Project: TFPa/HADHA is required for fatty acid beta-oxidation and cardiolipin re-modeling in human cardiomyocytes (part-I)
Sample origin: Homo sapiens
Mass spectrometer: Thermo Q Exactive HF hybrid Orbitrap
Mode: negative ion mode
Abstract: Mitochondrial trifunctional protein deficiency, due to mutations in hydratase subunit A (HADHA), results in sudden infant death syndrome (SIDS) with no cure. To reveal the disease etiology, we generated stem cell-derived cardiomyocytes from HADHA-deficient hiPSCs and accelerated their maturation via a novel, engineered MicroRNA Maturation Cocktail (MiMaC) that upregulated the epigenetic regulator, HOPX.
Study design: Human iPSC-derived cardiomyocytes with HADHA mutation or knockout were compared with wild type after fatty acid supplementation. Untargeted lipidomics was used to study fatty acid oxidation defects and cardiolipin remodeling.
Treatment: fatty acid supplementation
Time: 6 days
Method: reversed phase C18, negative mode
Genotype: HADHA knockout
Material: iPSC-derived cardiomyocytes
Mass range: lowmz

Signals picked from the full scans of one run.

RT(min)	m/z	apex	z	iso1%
6.93	678.6051	6.2e5	1	44
6.95	212.0557	2.4e5	-	-
6.95	160.9729	2.3e5	-	-
6.95	212.0967	1.5e5	-	-
6.96	116.9273	8.0e5	-	-
6.97	146.0237	1.4e5	-	-
6.97	270.9750	1.3e5	-	-
6.98	115.9195	9.6e5	-	-
6.98	101.9325	5.9e5	-	-
6.98	116.9713	2.2e5	-	-
6.98	143.9904	1.7e5	-	-
6.98	788.5464	1.7e5	-	-
6.98	117.9275	1.3e5	-	-
6.99	212.1292	8.1e5	-	-
6.99	114.9350	2.4e5	-	-
7.00	212.0524	1.5e5	-	-
7.00	212.1001	1.3e5	-	-
7.01	212.1345	3.9e5	-	-
7.01	370.2442	1.3e5	-	-
7.01	116.9273	8.6e5	-	-
7.01	116.9713	2.4e5	-	-
7.01	159.9780	2.3e5	-	-
7.01	211.2293	2.0e5	-	-
7.01	212.9253	2.0e5	-	-
7.01	243.9531	1.9e5	-	-
7.01	220.0197	1.8e5	-	-
7.01	395.2657	1.4e5	-	-
7.03	673.5422	1.3e5	-	-
7.04	687.5580	2.7e5	1	36
7.05	212.0156	7.1e5	-	-
7.05	239.0594	3.0e5	-	-
7.05	313.0786	2.9e5	-	-
7.05	692.5562	2.6e5	-	-
7.05	165.0401	2.1e5	-	-
7.05	114.9350	2.0e5	-	-
7.05	215.8956	1.3e5	-	-
7.06	212.0556	2.2e5	-	-
7.06	223.0198	1.3e5	-	-
7.08	691.5535	5.6e5	-	-
7.08	730.5770	4.1e5	-	-
7.08	731.5823	3.3e5	-	-
7.08	132.0556	3.2e5	-	-
7.08	838.5965	2.4e5	1	65
7.08	709.5200	2.0e5	1	27
7.08	749.5725	2.0e5	1	25
7.08	676.5999	1.9e5	1	58
7.08	159.3973	1.6e5	-	-
7.08	162.9013	1.6e5	-	-
7.08	814.5528	1.6e5	1	36
7.08	681.5239	1.5e5	-	-
7.09	158.9382	1.5e5	-	-
7.10	215.8992	1.5e5	-	-
7.10	116.9333	1.3e5	-	-
7.11	700.6028	6.0e5	1	58
7.11	212.0149	5.6e5	-	-
7.11	724.6472	4.7e5	1	49
7.11	710.6313	2.4e5	1	54
7.11	116.0242	2.2e5	-	-
7.11	728.6248	1.7e5	-	-
7.11	577.4150	1.5e5	-	-
7.12	212.0590	4.5e5	-	-
7.13	727.6220	4.2e5	-	-
7.14	159.9746	7.5e5	-	-
7.14	824.6132	1.9e5	1	47
7.14	212.0193	8.1e5	1	11
7.14	119.9458	3.4e5	-	-
7.14	122.0347	1.6e5	-	-
7.14	732.5883	1.6e5	-	-
7.14	674.5871	1.4e5	-	-
7.14	370.2442	1.3e5	-	-
7.14	243.9531	1.3e5	-	-
7.14	115.0752	1.2e5	-	-
7.15	116.9273	9.3e5	-	-
7.15	101.9325	6.6e5	-	-
7.15	109.0395	3.7e5	-	-
7.15	692.6211	2.0e5	1	40
7.15	668.5764	1.8e5	-	-
7.15	695.5961	1.5e5	1	66
7.15	669.5799	1.4e5	-	-
7.15	121.9428	1.3e5	-	-
7.17	116.9273	7.3e5	-	-
7.17	208.3503	1.4e5	-	-
7.20	899.7237	2.1e5	1	58
7.20	885.7083	1.2e5	1	36
7.20	226.0903	1.3e5	-	-
7.20	111.0188	1.2e5	-	-
7.22	492.3623	6.2e5	-	-
7.22	293.1759	6.0e5	1	25
7.22	782.6083	4.6e5	1	63
7.22	941.6952	4.1e5	1	58
7.22	955.7111	3.2e5	1	48
7.22	450.3153	2.6e5	-	-
7.22	876.6794	2.5e5	1	60
7.22	799.6704	1.7e5	-	-
7.22	434.3385	1.7e5	-	-
7.22	136.0505	1.3e5	-	-
7.22	473.2827	1.3e5	-	-
7.23	849.6640	4.1e5	1	53
7.23	687.5578	2.7e5	1	44
7.23	731.5843	2.2e5	1	72
7.23	673.5419	1.7e5	-	-
7.23	416.2840	1.5e5	1	22
7.23	717.5695	1.4e5	1	65
7.23	272.0962	1.4e5	-	-
7.23	507.3757	1.4e5	-	-
7.23	345.1374	1.2e5	-	-
7.24	121.0396	2.4e5	-	-
7.24	927.6792	1.5e5	-	-
7.24	211.2296	1.4e5	-	-
7.24	931.6679	1.3e5	1	69
7.25	691.5532	9.3e5	1	38
7.25	286.1116	1.6e5	-	-
7.25	171.0665	1.4e5	-	-
7.26	212.1296	7.6e5	1	11
7.26	681.5248	2.2e5	1	41
7.26	637.5421	1.4e5	1	32
7.26	359.1533	1.4e5	-	-
7.26	139.0059	3.7e5	-	-
7.30	212.0178	7.8e5	1	12
7.32	808.6240	2.2e5	1	80
7.33	718.6135	1.3e5	1	53
7.33	117.9275	1.3e5	-	-
7.33	171.1018	1.3e5	-	-
7.33	115.9196	1.0e6	-	-
7.33	270.9749	1.6e5	-	-
7.33	395.2657	1.5e5	-	-
7.34	481.3310	1.7e5	-	-
7.34	742.6581	1.3e5	-	-
7.35	106.0398	5.1e5	-	-
7.35	121.9428	1.7e5	-	-
7.35	379.2689	1.6e5	-	-
7.35	211.2271	1.6e5	-	-
7.35	116.9273	9.7e5	-	-
7.35	394.2631	6.6e5	-	-
7.35	369.2409	5.5e5	1	26
7.35	641.5371	3.2e5	1	38
7.35	220.0197	2.2e5	-	-
7.35	243.9531	2.1e5	-	-
7.35	631.5080	1.9e5	1	48
7.35	116.9197	1.7e5	-	-
7.36	212.0153	5.9e5	-	-
7.38	212.0900	4.4e5	-	-
7.38	116.9273	7.8e5	-	-
7.38	212.0556	2.4e5	-	-
7.40	657.5239	2.8e5	1	45
7.40	508.3499	1.8e5	-	-
7.41	667.5529	5.6e5	1	59
7.41	141.0522	1.3e5	-	-
7.42	619.4622	1.4e5	1	58
7.43	707.5852	3.1e5	1	41
7.43	142.0400	2.0e5	-	-
7.43	211.2273	1.7e5	-	-
7.43	212.0524	1.6e5	-	-
7.43	693.5693	1.4e5	-	-
7.43	299.0063	1.2e5	-	-
7.44	212.1315	8.0e5	1	11
7.45	846.6609	1.6e5	-	-
7.45	215.8966	1.5e5	-	-
7.45	764.5506	1.3e5	-	-
7.45	624.5941	1.2e5	-	-
7.46	646.6141	1.0e6	1	51
7.46	870.7055	3.2e5	1	52
7.46	731.6314	1.7e5	1	49
7.46	284.9906	1.6e5	-	-
7.46	788.6398	1.4e5	-	-
7.46	176.6591	1.3e5	-	-
7.46	212.0166	8.0e5	-	-
7.46	212.1351	3.3e5	-	-
7.46	856.6896	1.4e5	-	-
7.48	141.0001	5.6e5	-	-
7.49	212.0200	8.2e5	-	-
7.49	212.0590	4.1e5	-	-
7.49	620.5988	3.5e5	1	44
7.50	165.0401	1.5e5	-	-
7.51	107.0238	2.1e5	-	-
7.51	212.0967	1.6e5	-	-
7.51	313.0787	1.5e5	-	-
7.51	208.3495	1.4e5	-	-
7.52	780.5829	8.0e5	1	65
7.52	676.6257	3.6e5	1	62
7.52	690.6417	3.5e5	1	45
7.52	668.6109	3.2e5	-	-
7.52	211.2279	1.9e5	-	-
7.52	239.0593	1.8e5	-	-
7.52	209.0040	1.6e5	-	-
7.52	194.9880	1.3e5	-	-
7.53	116.9712	2.7e5	-	-
7.53	141.0521	1.3e5	-	-
7.55	664.6257	5.0e5	1	50
7.55	650.6102	3.7e5	1	52
7.55	689.5733	1.7e5	1	51
7.55	116.9196	1.4e5	-	-
7.55	577.4150	1.2e5	-	-
7.55	640.5812	2.6e5	1	33
7.55	243.9531	2.3e5	-	-
7.55	276.9917	2.1e5	-	-
7.55	291.0075	1.8e5	-	-
7.55	788.5467	1.5e5	-	-
7.55	705.5535	1.4e5	-	-
7.58	212.1340	5.0e5	-	-
7.58	114.9351	2.7e5	-	-
7.58	158.9381	1.6e5	-	-
7.60	465.4678	5.6e5	1	41
7.60	358.9950	1.3e5	-	-
7.61	212.1278	5.1e5	-	-
7.61	212.0521	1.6e5	-	-
7.61	121.9428	1.5e5	-	-
7.64	115.9196	7.9e5	-	-
7.64	215.8992	1.4e5	-	-
7.64	211.2287	1.8e5	-	-
7.64	111.0188	1.3e5	-	-
7.66	116.9273	8.3e5	-	-
7.66	105.0446	1.3e5	-	-
7.66	212.1305	8.2e5	-	-
7.67	212.0651	9.1e5	-	-
7.69	122.0348	2.1e5	-	-
7.69	784.6237	2.1e5	1	60
7.69	102.9307	2.0e5	-	-
7.69	711.6269	1.9e5	1	48
7.69	684.6080	1.5e5	-	-
7.69	129.9746	1.4e5	-	-
7.70	159.9746	8.8e5	-	-
7.70	116.9273	8.6e5	-	-
7.70	708.6528	1.7e5	1	56
7.70	208.3490	1.3e5	-	-
7.70	344.9791	1.2e5	-	-
7.70	694.6357	1.2e5	1	61
7.71	139.0059	3.7e5	-	-
7.71	733.6003	2.0e5	1	62
7.71	719.5844	1.6e5	1	29
7.72	116.9273	9.2e5	-	-
7.72	101.9325	6.6e5	-	-
7.72	679.6366	2.6e5	1	45
7.72	481.3310	2.3e5	-	-
7.72	298.1301	1.7e5	-	-
7.72	262.9763	1.7e5	-	-
7.72	819.6410	1.6e5	-	-
7.72	370.2440	1.6e5	-	-
7.73	212.0205	7.5e5	1	10
7.73	665.6214	2.9e5	1	44
7.73	450.3154	2.1e5	-	-
7.73	144.0556	2.8e5	-	-
7.74	507.3750	1.4e5	-	-
7.75	112.9844	6.1e5	-	-
7.77	702.6182	1.3e5	1	72
7.78	726.6626	1.4e5	-	-
7.78	729.6370	1.3e5	-	-
7.81	670.5921	3.7e5	-	-
7.81	694.6367	3.1e5	1	40
7.81	697.6110	2.9e5	1	49
7.81	212.0557	2.5e5	-	-
7.81	680.6209	1.8e5	-	-
7.81	119.9458	4.6e5	-	-
7.81	116.9712	3.0e5	-	-
7.82	212.0156	6.8e5	-	-
7.82	212.9261	2.4e5	-	-
7.83	215.8972	1.5e5	-	-
7.84	211.2281	2.2e5	-	-
7.84	329.1912	1.2e5	-	-
7.86	208.3499	1.3e5	-	-
7.88	139.0059	3.6e5	-	-
7.88	212.0524	1.6e5	-	-
7.89	368.2473	4.0e5	-	-
7.89	143.9904	2.0e5	-	-
7.89	208.3525	1.5e5	-	-
7.89	817.6524	1.5e5	-	-
7.90	215.8996	1.3e5	-	-
7.91	116.9273	8.4e5	-	-
7.91	239.0595	1.7e5	-	-
7.91	313.0787	1.3e5	-	-
7.93	211.2292	1.8e5	-	-
7.93	223.0198	1.5e5	-	-
7.93	141.0522	1.4e5	-	-
7.94	394.2631	6.6e5	-	-
7.94	156.9800	4.3e5	-	-
7.94	136.0505	1.3e5	-	-
7.96	211.2266	1.8e5	-	-
7.97	116.9273	8.5e5	-	-
7.97	369.2408	6.6e5	-	-
7.97	160.9729	2.5e5	-	-
7.97	220.0197	2.1e5	-	-
7.97	395.2658	1.6e5	-	-
7.98	121.9429	2.0e5	-	-
7.99	212.0651	9.0e5	-	-
7.99	683.5840	2.9e5	1	44
7.99	508.3498	1.8e5	-	-
8.02	127.0365	1.3e5	-	-
8.03	226.0904	1.6e5	-	-
8.03	220.9598	1.3e5	-	-
8.03	212.0967	1.2e5	-	-
8.05	102.9307	2.1e5	-	-
8.06	212.0590	3.8e5	-	-
8.07	697.4645	2.6e5	2	104
8.07	710.6247	1.9e5	-	-
8.07	737.6429	1.8e5	1	54
8.07	735.6716	1.2e5	-	-
8.08	118.0399	4.4e5	1	7
8.08	652.6258	1.8e5	-	-
8.08	156.0557	1.6e5	-	-
8.08	417.3223	1.3e5	-	-
8.09	734.6681	3.2e5	-	-
8.09	720.6523	2.4e5	1	41
8.09	666.6412	2.3e5	1	52
8.09	263.9499	1.4e5	-	-
8.10	212.1350	3.4e5	1	26
8.10	212.1320	8.1e5	1	11
8.10	735.4801	3.1e5	2	86
8.11	212.1288	6.9e5	-	-
8.11	136.8905	4.1e5	-	-
8.11	212.0933	2.4e5	-	-
8.11	135.8936	1.5e5	-	-
8.12	808.6141	5.4e5	1	64
8.12	212.0513	1.3e5	-	-
8.13	648.6293	5.2e5	1	46
8.13	134.0348	2.4e5	-	-
8.13	212.0547	1.8e5	-	-
8.14	139.0059	6.0e5	-	-
8.14	805.6248	2.5e5	1	65
8.14	711.9767	1.8e5	-	-
8.15	678.6412	4.9e5	-	-
8.15	132.0192	4.6e5	-	-
8.15	465.3253	1.6e5	-	-
8.15	178.0613	1.6e5	-	-
8.16	255.0726	1.7e5	-	-
8.17	211.2289	2.6e5	-	-
8.17	212.9249	2.4e5	-	-
8.17	208.3500	1.4e5	-	-
8.17	692.6567	6.2e5	1	58
8.17	679.6452	2.8e5	-	-
8.17	420.3229	2.4e5	-	-
8.17	114.9350	2.3e5	-	-
8.17	383.1746	1.9e5	1	20
8.17	294.1795	1.6e5	-	-
8.18	212.0156	7.2e5	-	-
8.18	212.1282	6.5e5	-	-
8.19	256.0829	1.6e5	-	-
8.19	150.0008	1.2e5	-	-
8.20	215.8962	1.4e5	-	-
8.20	359.1537	2.5e5	-	-
8.20	777.5934	2.1e5	1	54
8.20	114.9350	1.9e5	-	-
8.20	620.4646	1.7e5	-	-
8.20	212.1014	1.2e5	-	-
8.21	297.2436	1.3e5	-	-
8.22	464.3307	6.1e5	-	-
8.22	212.0212	4.7e5	-	-
8.22	605.4466	2.3e5	1	43
8.22	473.2826	1.8e5	-	-
8.22	155.0704	1.7e5	-	-
8.22	369.1589	1.7e5	-	-
8.22	577.4149	1.5e5	-	-
8.23	212.0186	8.2e5	-	-
8.23	302.0886	4.1e5	-	-
8.23	109.0395	3.7e5	-	-
8.23	619.4621	3.3e5	-	-
8.23	298.1299	3.2e5	-	-
8.23	272.0962	2.5e5	-	-
8.23	339.2329	2.1e5	-	-
8.23	417.3223	1.8e5	-	-
8.23	157.0509	1.8e5	-	-
8.23	405.3041	1.8e5	-	-
8.23	820.6432	1.7e5	-	-
8.23	211.2257	1.6e5	-	-
8.23	239.0953	1.4e5	-	-
8.23	171.0665	1.3e5	-	-
8.23	341.1275	1.3e5	-	-
8.23	763.5775	1.5e5	-	-
8.25	136.8905	5.0e5	-	-
8.25	135.8937	1.6e5	-	-
8.25	339.2000	1.6e5	-	-
8.27	116.9273	6.9e5	-	-
8.28	263.9500	1.8e5	-	-
8.29	736.4880	8.1e5	2	105
8.29	116.9273	8.0e5	-	-
8.29	139.0059	6.3e5	-	-
8.29	239.0593	3.2e5	-	-
8.29	165.0400	2.1e5	-	-
8.29	313.0784	2.0e5	-	-
8.30	212.0556	2.8e5	-	-
8.30	135.0347	1.8e5	-	-
8.30	493.4994	2.8e5	-	-
8.31	215.8997	1.4e5	-	-
8.32	120.0555	4.2e5	-	-
8.32	212.0590	3.9e5	-	-
8.32	209.0040	1.7e5	-	-
8.32	115.0752	1.4e5	-	-
8.34	112.9844	7.2e5	-	-
8.34	116.9196	1.7e5	-	-
8.34	508.3498	1.5e5	-	-
8.34	174.9542	1.2e5	-	-
8.34	394.2630	7.7e5	1	22
8.34	220.0197	2.8e5	-	-
8.34	116.9713	2.2e5	-	-
8.34	276.9916	2.1e5	-	-
8.34	211.2280	2.1e5	-	-
8.34	212.9264	2.0e5	-	-
8.34	111.0188	1.5e5	-	-
8.34	121.9428	1.4e5	-	-
8.34	136.0505	1.3e5	-	-
8.35	116.9273	9.1e5	-	-
